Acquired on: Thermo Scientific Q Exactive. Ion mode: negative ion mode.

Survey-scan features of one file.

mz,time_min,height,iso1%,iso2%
155.071,8.83,5.7e4,-,-
147.103,8.83,5.7e4,-,-
163.064,8.83,5.6e4,-,-
146.989,8.83,5.4e4,-,-
136.862,8.83,4.3e4,-,-
362.054,8.83,4.3e4,-,-
368.071,8.83,3.5e4,-,-
114.020,8.85,7.9e4,-,-
114.936,8.85,5.8e4,-,-
141.056,8.85,4.8e4,-,-
112.986,8.87,2.8e5,-,-
72.009,8.87,7.2e4,-,-
233.057,8.87,6.7e4,-,-
327.995,8.87,5.1e4,-,-
376.001,8.90,4.3e4,-,-
149.061,8.90,3.3e4,-,-
141.071,8.92,1.7e5,-,-
260.083,8.92,7.1e4,-,-
180.926,8.92,5.8e4,-,-
246.898,8.97,5.6e4,-,-
256.996,8.97,4.8e4,-,-
190.026,8.97,3.5e4,-,-
130.040,8.99,2.4e5,-,-
270.943,8.99,8.6e4,-,-
148.952,8.99,5.8e4,-,-
286.974,8.99,5.6e4,-,-
164.036,8.99,5.3e4,-,-
159.015,8.99,3.5e4,-,-
190.051,8.99,3.4e4,-,-
228.932,9.02,1.2e5,-,-
207.078,9.02,3.9e4,-,-
88.998,9.02,3.9e4,-,-
120.987,9.02,3.7e4,-,-
294.904,9.02,3.6e4,-,-
242.078,9.04,8.6e4,-,-
235.974,9.04,6.5e4,-,-
116.043,9.04,4.1e4,-,-
204.913,9.04,4.1e4,-,-
130.070,9.07,3.0e5,-,-
95.025,9.07,9.7e4,-,-
282.252,9.07,6.9e4,-,-
136.016,9.07,5.2e4,-,-
199.134,9.07,5.2e4,-,-
295.167,9.07,4.2e4,-,-
131.138,9.09,3.4e5,-,-
204.055,9.09,1.6e5,-,-
317.148,9.09,1.5e5,-,-
164.003,9.09,1.0e5,-,-
213.186,9.09,9.6e4,-,-
121.014,9.09,7.7e4,-,-
411.107,9.09,6.8e4,-,-
130.118,9.09,6.7e4,-,-
130.054,9.09,5.1e4,-,-
89.051,9.09,4.4e4,-,-
130.280,9.09,3.7e4,-,-
288.077,9.11,3.7e5,-,-
357.110,9.11,3.1e5,-,-
214.070,9.11,3.0e5,-,-
131.043,9.11,2.9e5,-,-
417.323,9.11,1.6e5,-,-
144.111,9.11,1.1e5,-,-
150.002,9.11,1.1e5,-,-
190.043,9.11,1.0e5,-,-
250.112,9.11,4.7e4,-,-
115.921,9.11,4.4e4,-,-
215.065,9.14,1.9e5,-,-
113.061,9.14,1.7e5,-,-
323.157,9.14,1.3e5,-,-
269.212,9.14,1.0e5,-,-
365.168,9.14,9.0e4,-,-
117.056,9.14,8.9e4,-,-
199.056,9.14,8.8e4,-,-
299.138,9.14,7.9e4,-,-
317.140,9.14,7.6e4,-,-
161.036,9.14,7.5e4,-,-
310.043,9.14,6.2e4,-,-
134.973,9.14,5.7e4,-,-
173.004,9.14,5.4e4,-,-
126.020,9.14,4.6e4,-,-
127.035,9.14,4.4e4,-,-
252.083,9.16,2.3e5,-,-
188.046,9.16,2.2e5,-,-
284.268,9.16,2.0e5,-,-
127.015,9.16,1.4e5,-,-
228.065,9.16,1.3e5,-,-
359.150,9.16,1.2e5,-,-
294.094,9.16,1.2e5,-,-
120.017,9.16,1.2e5,-,-
265.148,9.16,1.2e5,-,-
138.988,9.16,1.2e5,-,-
268.122,9.16,1.1e5,-,-
246.028,9.16,1.0e5,-,-
317.102,9.16,1.0e5,-,-
318.055,9.16,9.5e4,-,-
269.249,9.16,9.3e4,-,-
297.153,9.16,7.6e4,-,-
448.196,9.16,7.4e4,-,-
185.118,9.16,6.7e4,-,-
343.173,9.16,6.5e4,-,-
168.030,9.16,5.6e4,-,-
